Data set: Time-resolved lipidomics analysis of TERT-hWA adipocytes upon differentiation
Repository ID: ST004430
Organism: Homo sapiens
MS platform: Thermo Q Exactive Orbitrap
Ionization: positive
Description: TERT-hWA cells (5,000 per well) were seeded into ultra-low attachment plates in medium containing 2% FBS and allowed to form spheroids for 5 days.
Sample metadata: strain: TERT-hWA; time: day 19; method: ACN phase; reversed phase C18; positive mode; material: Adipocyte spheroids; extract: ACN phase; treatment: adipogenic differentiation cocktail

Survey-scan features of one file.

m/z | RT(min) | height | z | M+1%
420.969 | 16.21 | 4.8e4 | - | -
837.683 | 16.26 | 5.8e4 | - | -
672.527 | 16.26 | 3.5e4 | - | -
468.816 | 16.30 | 3.8e4 | - | -
267.232 | 16.30 | 3.6e4 | - | -
353.158 | 16.35 | 4.5e4 | - | -
582.863 | 16.35 | 4.4e4 | - | -
536.804 | 16.35 | 3.8e4 | - | -
427.847 | 16.39 | 4.4e4 | - | -
283.176 | 16.39 | 4.3e4 | - | -
479.394 | 16.39 | 4.2e4 | - | -
258.207 | 16.39 | 3.8e4 | - | -
731.560 | 16.49 | 5.3e4 | - | -
585.478 | 16.49 | 3.6e4 | - | -
715.586 | 16.53 | 1.7e5 | 1 | 49
736.646 | 16.58 | 8.1e4 | - | -
741.602 | 16.58 | 7.5e4 | - | -
353.194 | 16.58 | 3.5e4 | - | -
647.560 | 16.62 | 6.1e4 | - | -
845.800 | 16.62 | 4.5e4 | - | -
341.194 | 16.67 | 4.0e4 | - | -
684.615 | 16.71 | 7.8e4 | - | -
689.570 | 16.71 | 6.2e4 | - | -
421.889 | 16.75 | 4.6e4 | - | -
337.163 | 16.75 | 4.3e4 | - | -
295.943 | 16.75 | 4.0e4 | - | -
601.472 | 16.75 | 3.8e4 | - | -
536.879 | 16.80 | 4.9e4 | - | -
300.114 | 16.80 | 4.5e4 | - | -
693.837 | 16.80 | 4.4e4 | - | -
289.141 | 16.80 | 4.1e4 | - | -
470.813 | 16.80 | 4.0e4 | - | -
326.254 | 16.84 | 4.6e4 | - | -
385.293 | 16.84 | 3.6e4 | - | -
276.119 | 16.89 | 4.4e4 | - | -
585.477 | 16.89 | 4.2e4 | - | -
489.877 | 16.89 | 3.7e4 | - | -
289.178 | 16.89 | 3.7e4 | - | -
920.313 | 16.93 | 9.8e4 | - | -
921.313 | 16.93 | 9.6e4 | 1 | 89
327.382 | 16.93 | 4.4e4 | - | -
431.238 | 16.98 | 4.7e4 | - | -
765.579 | 16.98 | 4.5e4 | - | -
319.285 | 16.98 | 4.1e4 | - | -
344.035 | 16.98 | 3.7e4 | - | -
351.178 | 17.07 | 3.8e4 | - | -
346.032 | 17.07 | 3.5e4 | - | -
276.217 | 17.11 | 4.9e4 | - | -
1054.299 | 17.16 | 1.8e5 | - | -
304.212 | 17.16 | 4.5e4 | - | -
274.189 | 17.16 | 4.0e4 | - | -
420.260 | 17.20 | 4.3e4 | - | -
888.767 | 17.20 | 4.1e4 | - | -
538.147 | 17.20 | 3.4e4 | - | -
462.147 | 17.25 | 7.6e4 | - | -
350.218 | 17.25 | 5.0e4 | - | -
954.757 | 17.25 | 4.3e4 | - | -
790.693 | 17.29 | 1.7e5 | 1 | 58
795.649 | 17.29 | 1.6e5 | - | -
276.145 | 17.29 | 3.4e4 | - | -
268.155 | 17.33 | 5.7e4 | - | -
626.213 | 17.38 | 5.0e4 | - | -
341.194 | 17.38 | 4.8e4 | - | -
439.872 | 17.38 | 4.3e4 | - | -
341.267 | 17.38 | 4.3e4 | - | -
384.348 | 17.38 | 4.1e4 | - | -
625.850 | 17.42 | 4.5e4 | - | -
357.204 | 17.42 | 4.1e4 | - | -
487.361 | 17.42 | 3.9e4 | - | -
305.172 | 17.42 | 3.7e4 | - | -
563.371 | 17.42 | 3.7e4 | - | -
368.292 | 17.42 | 3.5e4 | - | -
769.633 | 17.47 | 1.1e5 | 1 | 51
764.677 | 17.47 | 1.1e5 | 1 | 48
321.206 | 17.47 | 4.1e4 | - | -
601.472 | 17.47 | 3.7e4 | - | -
738.662 | 17.51 | 9.0e4 | - | -
743.617 | 17.51 | 8.4e4 | - | -
305.252 | 17.51 | 4.9e4 | - | -
489.877 | 17.51 | 4.1e4 | - | -
703.867 | 17.51 | 3.6e4 | - | -
273.139 | 17.56 | 4.0e4 | - | -
557.864 | 17.56 | 3.6e4 | - | -
283.176 | 17.60 | 4.6e4 | - | -
337.163 | 17.60 | 4.4e4 | - | -
276.120 | 17.60 | 4.3e4 | - | -
536.879 | 17.60 | 4.2e4 | - | -
298.246 | 17.60 | 3.6e4 | - | -
495.834 | 17.64 | 4.9e4 | - | -
311.221 | 17.64 | 4.4e4 | - | -
563.822 | 17.64 | 4.4e4 | - | -
326.254 | 17.64 | 3.9e4 | - | -
463.132 | 17.69 | 4.3e4 | - | -
628.194 | 17.69 | 4.0e4 | - | -
289.141 | 17.69 | 3.9e4 | - | -
348.202 | 17.69 | 3.5e4 | - | -
310.201 | 17.73 | 5.2e4 | - | -
285.169 | 17.73 | 4.5e4 | - | -
279.180 | 17.73 | 4.5e4 | - | -
315.150 | 17.73 | 4.1e4 | - | -
341.267 | 17.73 | 3.8e4 | - | -
300.254 | 17.73 | 3.5e4 | - | -
264.929 | 17.78 | 8.6e4 | - | -
330.264 | 17.78 | 4.3e4 | - | -
954.756 | 17.78 | 3.5e4 | - | -
399.179 | 17.82 | 6.7e4 | - | -
267.232 | 17.82 | 4.5e4 | - | -
456.230 | 17.87 | 5.0e4 | - | -
377.269 | 17.87 | 4.2e4 | - | -
1130.317 | 17.91 | 1.7e5 | - | -
1128.318 | 17.91 | 1.3e5 | 1 | 103
432.919 | 17.91 | 4.1e4 | - | -
378.322 | 17.91 | 4.0e4 | - | -
604.791 | 17.91 | 3.8e4 | - | -
309.284 | 17.95 | 5.1e4 | - | -
351.178 | 17.95 | 4.7e4 | - | -
318.119 | 17.95 | 3.7e4 | - | -
693.837 | 18.00 | 4.7e4 | - | -
536.879 | 18.00 | 4.3e4 | - | -
439.872 | 18.00 | 3.8e4 | - | -
1042.802 | 18.04 | 3.9e4 | - | -
368.426 | 18.09 | 4.8e4 | - | -
327.382 | 18.09 | 4.4e4 | - | -
556.944 | 18.09 | 4.0e4 | - | -
352.103 | 18.13 | 6.5e4 | - | -
352.234 | 18.13 | 4.5e4 | - | -
279.121 | 18.13 | 4.3e4 | - | -
295.190 | 18.13 | 4.0e4 | - | -
285.169 | 18.13 | 3.9e4 | - | -
558.858 | 18.18 | 1.6e5 | - | -
286.202 | 18.18 | 5.7e4 | - | -
470.813 | 18.18 | 4.4e4 | - | -
544.893 | 18.18 | 3.9e4 | - | -
954.757 | 18.22 | 4.8e4 | - | -
330.170 | 18.22 | 4.5e4 | - | -
336.238 | 18.22 | 4.1e4 | - | -
321.241 | 18.26 | 3.7e4 | - | -
479.394 | 18.31 | 4.3e4 | - | -
326.254 | 18.31 | 4.3e4 | - | -
733.557 | 18.31 | 4.1e4 | - | -
321.206 | 18.31 | 4.1e4 | - | -
291.157 | 18.31 | 3.7e4 | - | -
271.033 | 18.35 | 7.8e4 | - | -
468.891 | 18.35 | 6.0e4 | - | -
845.801 | 18.35 | 5.0e4 | - | -
379.253 | 18.35 | 4.4e4 | - | -
353.194 | 18.35 | 4.0e4 | - | -
582.863 | 18.40 | 4.9e4 | - | -
384.348 | 18.40 | 3.9e4 | - | -
888.766 | 18.40 | 3.8e4 | - | -
369.298 | 18.44 | 4.7e4 | - | -
538.165 | 18.44 | 4.4e4 | - | -
283.973 | 18.49 | 4.5e4 | - | -
697.851 | 18.49 | 4.1e4 | - | -
820.735 | 18.53 | 9.2e4 | - | -
409.272 | 18.53 | 5.3e4 | - | -
258.207 | 18.53 | 4.3e4 | - | -
771.648 | 18.57 | 1.6e5 | 1 | 47
766.693 | 18.57 | 1.6e5 | 1 | 58
762.821 | 18.57 | 7.6e4 | - | -
353.157 | 18.57 | 5.6e4 | - | -
278.132 | 18.57 | 5.4e4 | - | -
346.032 | 18.57 | 4.6e4 | - | -
305.172 | 18.57 | 4.2e4 | - | -
334.295 | 18.57 | 4.1e4 | - | -
855.829 | 18.62 | 4.1e4 | - | -
344.035 | 18.62 | 3.8e4 | - | -
344.186 | 18.66 | 4.9e4 | - | -
353.194 | 18.66 | 4.9e4 | - | -
427.847 | 18.66 | 4.4e4 | - | -
355.173 | 18.66 | 4.2e4 | - | -
426.842 | 18.66 | 3.9e4 | - | -
337.163 | 18.71 | 5.0e4 | - | -
283.175 | 18.71 | 4.8e4 | - | -
601.472 | 18.71 | 4.6e4 | - | -
286.274 | 18.75 | 5.0e4 | - | -
954.757 | 18.80 | 4.1e4 | - | -
368.292 | 18.80 | 4.1e4 | - | -
446.889 | 18.84 | 8.6e4 | - | -
974.815 | 18.84 | 7.5e4 | - | -
321.241 | 18.84 | 3.8e4 | - | -
332.916 | 18.89 | 6.1e4 | - | -
635.880 | 18.89 | 5.5e4 | - | -
371.885 | 18.89 | 4.2e4 | - | -
438.349 | 18.89 | 4.0e4 | - | -
626.213 | 18.93 | 5.6e4 | - | -
702.537 | 18.93 | 5.2e4 | - | -
301.163 | 18.93 | 4.2e4 | - | -
421.889 | 18.93 | 4.0e4 | - | -
568.326 | 18.93 | 3.6e4 | - | -
436.858 | 18.98 | 4.0e4 | - | -
468.816 | 19.02 | 4.9e4 | - | -
855.829 | 19.02 | 4.3e4 | - | -
604.791 | 19.02 | 4.1e4 | - | -
448.351 | 19.02 | 3.8e4 | - | -
298.246 | 19.02 | 3.8e4 | - | -
392.229 | 19.02 | 3.7e4 | - | -
964.786 | 19.07 | 8.2e4 | - | -
375.214 | 19.07 | 5.3e4 | - | -
309.284 | 19.07 | 4.9e4 | - | -
